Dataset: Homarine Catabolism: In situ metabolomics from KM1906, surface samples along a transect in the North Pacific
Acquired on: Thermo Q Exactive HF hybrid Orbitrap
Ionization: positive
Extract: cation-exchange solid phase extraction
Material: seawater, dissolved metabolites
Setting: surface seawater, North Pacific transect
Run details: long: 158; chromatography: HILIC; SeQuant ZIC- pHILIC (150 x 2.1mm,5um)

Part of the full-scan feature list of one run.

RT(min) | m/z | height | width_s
12.09 | 134.045 | 2.5e4 | 20
12.09 | 316.954 | 2.3e4 | 54
12.09 | 198.085 | 1.9e4 | 22
12.11 | 358.877 | 2.7e4 | 49
12.11 | 159.076 | 1.8e4 | 26
12.11 | 151.096 | 1.8e4 | 38
12.12 | 478.865 | 7.4e4 | 57
12.12 | 399.891 | 5.2e4 | 53
12.12 | 314.147 | 1.5e4 | 51
12.14 | 300.885 | 8.6e4 | 52
12.14 | 144.927 | 7.0e4 | 53
12.14 | 382.877 | 5.4e4 | 57
12.14 | 275.928 | 4.6e4 | 53
12.14 | 274.894 | 2.6e4 | 51
12.14 | 322.867 | 2.2e4 | 17
12.14 | 477.869 | 2.0e4 | 58
12.14 | 106.972 | 1.9e4 | 41
12.14 | 547.916 | 1.7e4 | 58
12.14 | 360.180 | 1.6e4 | 34
12.14 | 130.061 | 1.5e4 | 36
12.15 | 202.922 | 4.7e4 | 47
12.15 | 279.903 | 4.1e4 | 51
12.15 | 101.116 | 2.4e4 | 46
12.15 | 574.853 | 1.7e4 | 41
12.15 | 480.862 | 1.7e4 | 35
12.15 | 83.086 | 1.6e4 | 34
12.15 | 136.062 | 1.5e4 | 24
12.15 | 208.934 | 1.5e4 | 8
12.17 | 322.910 | 5.2e4 | 56
12.17 | 401.887 | 5.2e4 | 54
12.17 | 78.956 | 3.0e4 | 45
12.17 | 220.925 | 2.4e4 | 59
12.17 | 318.896 | 2.0e4 | 48
12.17 | 99.067 | 1.9e4 | 23
12.17 | 457.879 | 1.8e4 | 18
12.17 | 299.943 | 1.7e4 | 17
12.17 | 198.128 | 1.6e4 | 16
12.17 | 268.893 | 1.6e4 | 30
12.17 | 418.844 | 1.6e4 | 7
12.18 | 168.946 | 7.0e4 | 39
12.18 | 240.918 | 6.9e4 | 51
12.18 | 479.864 | 3.0e4 | 41
12.18 | 422.869 | 2.7e4 | 32
12.18 | 314.886 | 1.8e4 | 15
12.18 | 301.885 | 1.7e4 | 14
12.20 | 398.913 | 2.1e4 | 90
12.20 | 378.905 | 1.8e4 | 18
12.20 | 178.009 | 1.7e4 | 19
12.22 | 234.918 | 5.9e4 | 30
12.22 | 162.929 | 5.1e4 | 40
12.22 | 300.977 | 2.4e4 | 50
12.22 | 202.933 | 2.0e4 | 12
12.22 | 296.918 | 1.6e4 | 11
12.23 | 288.290 | 1.5e4 | 21
12.25 | 159.065 | 1.8e4 | 28
12.25 | 252.046 | 1.7e4 | 29
12.25 | 334.090 | 1.6e4 | 19
12.26 | 204.053 | 1.6e4 | 9
12.28 | 280.900 | 3.3e4 | 51
12.28 | 136.950 | 1.7e4 | 53
12.28 | 482.836 | 1.6e4 | 28
12.29 | 277.098 | 3.0e4 | 125
12.29 | 206.102 | 2.0e4 | 15
12.29 | 204.930 | 1.7e4 | 22
12.29 | 274.910 | 1.6e4 | 19
12.31 | 369.135 | 1.8e4 | 43
12.31 | 175.054 | 1.6e4 | 24
12.32 | 180.044 | 7.0e4 | 219
12.32 | 75.094 | 1.9e4 | 62
12.32 | 124.041 | 1.7e4 | 4
12.34 | 396.395 | 2.2e4 | 33
12.34 | 238.107 | 1.9e4 | 11
12.34 | 102.067 | 1.5e4 | 20
12.37 | 114.066 | 2.3e4 | 125
12.39 | 228.997 | 4.8e4 | 18
12.39 | 545.110 | 2.2e4 | 24
12.39 | 142.996 | 1.8e4 | 5
12.39 | 259.169 | 1.7e4 | 8
12.40 | 211.042 | 6.6e4 | 17
12.40 | 462.123 | 3.8e4 | 9
12.40 | 265.041 | 2.8e4 | 12
12.40 | 649.108 | 2.7e4 | 21
12.40 | 264.007 | 2.4e4 | 16
12.40 | 520.176 | 2.3e4 | 12
12.40 | 460.125 | 2.3e4 | 13
12.40 | 537.145 | 1.9e4 | 13
12.40 | 152.128 | 1.8e4 | 24
12.40 | 105.070 | 1.7e4 | 23
12.40 | 90.055 | 1.7e4 | 16
12.40 | 208.049 | 1.6e4 | 14
12.40 | 106.052 | 1.5e4 | 9
12.40 | 355.020 | 1.5e4 | 8
12.42 | 543.161 | 6.1e4 | 13
12.42 | 311.056 | 4.4e4 | 12
12.42 | 378.150 | 3.5e4 | 15
12.42 | 337.153 | 3.4e4 | 16
12.42 | 515.163 | 3.1e4 | 11
12.42 | 224.014 | 2.3e4 | 13
12.42 | 109.076 | 1.7e4 | 6
12.44 | 333.039 | 2.8e4 | 11
12.44 | 89.042 | 2.4e4 | 16
12.44 | 418.159 | 1.9e4 | 15
12.44 | 126.091 | 1.8e4 | 14
12.45 | 400.221 | 4.7e4 | 13
12.45 | 726.347 | 4.5e4 | 11
12.45 | 243.059 | 4.5e4 | 15
12.45 | 268.250 | 3.5e4 | 105
12.45 | 392.116 | 2.8e4 | 13
12.45 | 495.116 | 2.4e4 | 18
12.45 | 124.041 | 1.6e4 | 12
12.47 | 588.234 | 5.8e4 | 15
12.47 | 730.299 | 4.5e4 | 11
12.47 | 202.032 | 2.7e4 | 13
12.47 | 755.044 | 2.3e4 | 9
12.48 | 398.124 | 2.7e4 | 18
12.48 | 176.067 | 2.4e4 | 9
12.48 | 455.123 | 2.4e4 | 16
12.48 | 92.071 | 2.2e4 | 88
12.48 | 481.120 | 2.2e4 | 13
12.48 | 725.344 | 1.5e4 | 10
12.50 | 433.103 | 3.1e4 | 22
12.50 | 260.055 | 2.4e4 | 13
12.50 | 186.149 | 1.9e4 | 11
12.50 | 139.050 | 1.8e4 | 26
12.50 | 202.144 | 1.7e4 | 40
12.51 | 375.139 | 4.4e4 | 14
12.51 | 172.024 | 3.0e4 | 16
12.51 | 370.184 | 2.1e4 | 13
12.51 | 102.046 | 2.0e4 | 14
12.51 | 673.096 | 1.9e4 | 13
12.51 | 133.134 | 1.9e4 | 78
12.51 | 97.017 | 1.6e4 | 9
12.51 | 185.154 | 1.5e4 | 38
12.53 | 544.214 | 6.0e4 | 13
12.53 | 434.137 | 4.9e4 | 20
12.53 | 227.201 | 2.0e4 | 108
12.53 | 565.139 | 1.8e4 | 11
12.53 | 543.209 | 1.7e4 | 5
12.53 | 256.165 | 1.7e4 | 10
12.53 | 242.025 | 1.6e4 | 11
12.55 | 548.165 | 2.4e4 | 11
12.55 | 527.187 | 2.1e4 | 9
12.55 | 166.050 | 1.9e4 | 232
12.55 | 250.128 | 1.5e4 | 8
12.56 | 483.110 | 5.5e4 | 23
12.56 | 477.104 | 2.2e4 | 21
12.56 | 140.107 | 1.6e4 | 49
12.56 | 226.047 | 1.6e4 | 14
12.58 | 190.057 | 4.3e4 | 14
12.58 | 593.133 | 3.3e4 | 12
12.58 | 258.021 | 2.6e4 | 13
12.58 | 570.147 | 2.4e4 | 10
12.58 | 234.133 | 2.0e4 | 14
12.58 | 202.180 | 1.6e4 | 83
12.59 | 126.019 | 1.7e4 | 8
12.59 | 236.039 | 1.7e4 | 12
12.61 | 215.988 | 3.0e4 | 12
12.61 | 293.030 | 1.8e4 | 15
12.62 | 238.976 | 6.8e4 | 15
12.62 | 232.968 | 1.7e4 | 14
12.62 | 132.077 | 1.7e4 | 22
12.64 | 278.969 | 1.7e4 | 7
12.67 | 314.147 | 1.9e4 | 21
12.69 | 93.070 | 1.6e4 | 46
12.70 | 447.347 | 1.7e4 | 29
12.72 | 107.061 | 3.2e4 | 20
12.72 | 97.051 | 2.8e4 | 5
12.72 | 106.065 | 2.3e4 | 17
12.72 | 70.041 | 2.2e4 | 7
12.72 | 105.070 | 1.8e4 | 11
12.72 | 135.067 | 1.7e4 | 18
12.73 | 96.045 | 7.4e4 | 16
12.73 | 85.051 | 6.8e4 | 17
12.73 | 96.056 | 6.1e4 | 18
12.73 | 120.056 | 4.7e4 | 15
12.73 | 123.055 | 3.9e4 | 20
12.73 | 69.045 | 3.8e4 | 13
12.73 | 136.076 | 1.9e4 | 86
12.73 | 129.957 | 1.8e4 | 64
12.73 | 72.045 | 1.6e4 | 45
12.75 | 272.143 | 2.4e4 | 14
12.75 | 122.060 | 1.8e4 | 31
12.75 | 121.051 | 1.5e4 | 9
12.75 | 301.884 | 1.5e4 | 29
12.76 | 136.022 | 7.8e4 | 386
12.76 | 338.870 | 3.5e4 | 64
12.76 | 144.081 | 2.1e4 | 27
12.76 | 124.041 | 1.7e4 | 28
12.76 | 470.938 | 1.6e4 | 13
12.76 | 323.910 | 1.5e4 | 11
12.78 | 162.929 | 6.5e4 | 95
12.78 | 556.842 | 2.8e4 | 60
12.78 | 416.847 | 2.8e4 | 56
12.78 | 353.906 | 2.7e4 | 49
12.78 | 116.002 | 2.3e4 | 159
12.78 | 128.107 | 2.0e4 | 241
12.78 | 344.892 | 1.7e4 | 8
12.78 | 170.118 | 1.7e4 | 25
12.78 | 109.076 | 1.6e4 | 55
12.78 | 299.943 | 1.6e4 | 21
12.78 | 294.877 | 1.5e4 | 36
12.80 | 275.928 | 3.7e4 | 51
12.80 | 274.894 | 2.7e4 | 24
12.80 | 300.977 | 2.2e4 | 43
12.80 | 234.133 | 1.8e4 | 16
12.80 | 393.958 | 1.7e4 | 18
12.80 | 129.091 | 1.5e4 | 14
12.81 | 77.039 | 3.4e4 | 63
12.81 | 452.881 | 1.8e4 | 58
12.83 | 480.862 | 2.2e4 | 60
12.83 | 316.955 | 1.8e4 | 40
12.83 | 166.064 | 1.8e4 | 68
12.83 | 416.861 | 1.7e4 | 73
12.83 | 157.097 | 1.5e4 | 11
12.84 | 381.880 | 2.3e4 | 71
12.84 | 73.040 | 2.3e4 | 21
12.84 | 202.933 | 2.1e4 | 52
12.84 | 127.087 | 2.0e4 | 39
12.84 | 334.090 | 2.0e4 | 44
12.84 | 360.852 | 1.9e4 | 36
12.84 | 209.154 | 1.8e4 | 21
12.84 | 89.060 | 1.5e4 | 44
12.84 | 212.033 | 1.5e4 | 8
12.86 | 240.918 | 6.4e4 | 67
12.86 | 383.876 | 1.9e4 | 77
12.86 | 574.852 | 1.8e4 | 7
12.86 | 358.201 | 1.7e4 | 108
12.86 | 212.212 | 1.6e4 | 7
12.87 | 315.920 | 4.1e4 | 48
12.87 | 280.900 | 2.9e4 | 49
12.89 | 378.862 | 4.7e4 | 52
12.89 | 179.064 | 1.6e4 | 50
12.89 | 136.112 | 1.6e4 | 21
12.89 | 553.871 | 1.5e4 | 20
12.90 | 300.885 | 8.3e4 | 65
12.90 | 322.867 | 2.2e4 | 47
12.90 | 175.054 | 2.2e4 | 20
12.90 | 140.037 | 2.0e4 | 7
12.90 | 127.112 | 1.6e4 | 48
12.92 | 278.995 | 1.9e4 | 51
12.92 | 186.952 | 1.6e4 | 35
12.92 | 256.165 | 1.6e4 | 21
12.94 | 122.006 | 3.3e4 | 69
12.94 | 358.877 | 2.3e4 | 20
12.94 | 115.087 | 1.8e4 | 47
12.94 | 186.149 | 1.6e4 | 52
12.95 | 277.098 | 2.6e4 | 42
12.95 | 288.290 | 1.6e4 | 49
12.95 | 156.991 | 1.6e4 | 69
12.97 | 460.854 | 2.0e4 | 59
12.97 | 139.050 | 1.8e4 | 7
12.97 | 105.070 | 1.5e4 | 48
12.98 | 86.097 | 1.5e4 | 15
13.01 | 78.956 | 3.8e4 | 73
13.01 | 63.064 | 3.0e4 | 226
13.01 | 151.097 | 1.8e4 | 43
13.01 | 139.075 | 1.7e4 | 91
13.01 | 84.045 | 1.6e4 | 6
13.03 | 140.959 | 7.8e4 | 67
13.03 | 159.065 | 2.0e4 | 36
13.03 | 124.041 | 1.9e4 | 30
13.03 | 75.094 | 1.9e4 | 63
13.03 | 340.348 | 1.8e4 | 26
13.05 | 174.113 | 1.5e4 | 33
13.06 | 438.829 | 2.5e4 | 51
13.08 | 380.859 | 1.9e4 | 51
13.08 | 420.332 | 1.9e4 | 94
13.08 | 209.154 | 1.5e4 | 22
13.09 | 191.988 | 1.9e4 | 13
13.09 | 329.280 | 1.6e4 | 110
13.11 | 169.086 | 2.3e4 | 8
13.11 | 208.934 | 1.8e4 | 14
13.11 | 249.185 | 1.6e4 | 14
13.14 | 401.887 | 7.4e4 | 76
13.14 | 477.869 | 2.3e4 | 77
13.14 | 101.116 | 1.6e4 | 11
13.14 | 211.169 | 1.6e4 | 27
13.14 | 124.041 | 1.5e4 | 8
13.15 | 172.097 | 1.6e4 | 84
13.17 | 478.865 | 8.1e4 | 70
13.17 | 373.950 | 1.8e4 | 7
13.19 | 397.916 | 4.2e4 | 92
13.19 | 115.050 | 1.7e4 | 43
13.19 | 660.816 | 1.6e4 | 8
13.20 | 399.891 | 7.1e4 | 73
13.20 | 304.899 | 3.1e4 | 98
13.20 | 106.972 | 2.0e4 | 89
13.20 | 140.126 | 1.6e4 | 50
13.20 | 318.896 | 1.5e4 | 41
13.22 | 395.920 | 4.0e4 | 91
13.22 | 479.864 | 3.2e4 | 63
13.22 | 274.910 | 2.3e4 | 74
13.22 | 261.143 | 1.8e4 | 50
13.23 | 202.922 | 7.6e4 | 74
13.23 | 96.958 | 4.7e4 | 97
13.23 | 77.039 | 2.8e4 | 5
13.23 | 323.910 | 2.0e4 | 67
13.23 | 229.199 | 1.7e4 | 21
13.23 | 468.942 | 1.6e4 | 39
13.23 | 244.933 | 1.5e4 | 6
13.25 | 398.913 | 2.9e4 | 70
13.25 | 186.944 | 2.3e4 | 62
13.25 | 252.046 | 2.0e4 | 52
13.25 | 230.175 | 1.8e4 | 67
13.25 | 124.041 | 1.7e4 | 12
13.25 | 604.821 | 1.7e4 | 7
13.25 | 340.348 | 1.6e4 | 7
13.26 | 473.897 | 2.8e4 | 87
13.26 | 120.972 | 2.3e4 | 66
13.26 | 375.887 | 1.8e4 | 54
13.26 | 299.943 | 1.6e4 | 18
13.28 | 382.877 | 7.3e4 | 74
13.28 | 469.938 | 5.8e4 | 91
13.28 | 476.891 | 2.3e4 | 63
13.30 | 422.869 | 4.8e4 | 65
13.30 | 117.102 | 2.1e4 | 123
13.30 | 596.878 | 1.9e4 | 74
13.30 | 471.935 | 1.7e4 | 11
13.30 | 301.884 | 1.6e4 | 9
13.30 | 159.065 | 1.6e4 | 18
13.31 | 112.095 | 2.0e4 | 101
13.31 | 660.816 | 1.7e4 | 26
13.31 | 368.097 | 1.5e4 | 8
13.33 | 109.065 | 1.6e4 | 27
13.33 | 140.143 | 1.6e4 | 8
13.34 | 353.936 | 1.8e4 | 85
13.34 | 364.867 | 1.7e4 | 49
13.36 | 185.117 | 1.9e4 | 112
13.37 | 222.964 | 4.6e4 | 22
13.37 | 268.893 | 2.5e4 | 66
13.37 | 396.395 | 1.9e4 | 97
13.37 | 560.814 | 1.6e4 | 20
13.37 | 416.373 | 1.6e4 | 10
13.39 | 234.918 | 8.0e4 | 66
13.39 | 402.884 | 4.2e4 | 66
13.39 | 475.893 | 3.9e4 | 59
13.39 | 482.836 | 2.5e4 | 66
13.39 | 296.918 | 2.1e4 | 55
13.39 | 97.084 | 2.0e4 | 46
13.39 | 244.947 | 2.0e4 | 21
13.39 | 218.009 | 1.9e4 | 24
13.40 | 440.906 | 2.2e4 | 89
13.40 | 117.066 | 1.5e4 | 25
13.42 | 321.914 | 2.6e4 | 67
13.42 | 153.077 | 1.9e4 | 203
13.42 | 185.154 | 1.9e4 | 52
13.42 | 183.160 | 1.8e4 | 71
13.42 | 106.066 | 1.7e4 | 7
13.42 | 166.064 | 1.5e4 | 51
13.44 | 136.950 | 2.4e4 | 64
13.44 | 582.839 | 2.3e4 | 28
13.44 | 369.135 | 2.0e4 | 53
13.44 | 393.958 | 1.9e4 | 79
13.44 | 404.859 | 1.8e4 | 65
13.45 | 200.982 | 5.0e4 | 23
13.45 | 210.196 | 1.9e4 | 39
13.45 | 107.061 | 1.6e4 | 8
13.47 | 458.913 | 1.7e4 | 26
13.47 | 620.780 | 1.5e4 | 58
13.51 | 316.955 | 1.6e4 | 18
13.53 | 77.039 | 2.9e4 | 23
13.55 | 203.956 | 4.9e4 | 92
13.55 | 241.003 | 1.8e4 | 31
13.58 | 124.040 | 1.9e4 | 7
13.59 | 344.892 | 1.8e4 | 46
13.61 | 392.960 | 3.6e4 | 66
13.61 | 457.880 | 2.9e4 | 85
13.61 | 502.881 | 2.0e4 | 59
13.62 | 518.901 | 1.8e4 | 44
13.62 | 124.041 | 1.7e4 | 12
13.62 | 179.064 | 1.6e4 | 23
13.65 | 522.872 | 1.5e4 | 19
13.67 | 656.845 | 1.6e4 | 17
13.70 | 140.126 | 1.6e4 | 26
13.70 | 343.154 | 1.5e4 | 11
13.72 | 504.861 | 1.9e4 | 48
13.72 | 155.118 | 1.8e4 | 9
13.73 | 211.169 | 1.6e4 | 15
13.75 | 318.939 | 5.3e4 | 27
13.75 | 286.957 | 3.9e4 | 17
13.75 | 309.973 | 3.2e4 | 18
13.75 | 152.128 | 1.8e4 | 103
13.75 | 93.070 | 1.7e4 | 60
13.75 | 227.265 | 1.6e4 | 18
13.75 | 248.960 | 1.5e4 | 15
13.76 | 547.916 | 2.0e4 | 85
13.76 | 72.045 | 1.6e4 | 8
13.76 | 147.080 | 1.5e4 | 21
13.76 | 358.201 | 1.5e4 | 66
13.78 | 602.881 | 4.0e4 | 18
13.78 | 308.939 | 3.8e4 | 18
13.78 | 456.883 | 3.4e4 | 68
13.78 | 364.935 | 2.0e4 | 20
13.78 | 451.928 | 1.5e4 | 26
13.80 | 468.942 | 1.6e4 | 17
13.81 | 470.940 | 7.7e4 | 15
13.81 | 524.904 | 4.8e4 | 16
13.81 | 354.099 | 4.1e4 | 85
13.81 | 542.915 | 4.1e4 | 15
13.81 | 642.874 | 3.4e4 | 9
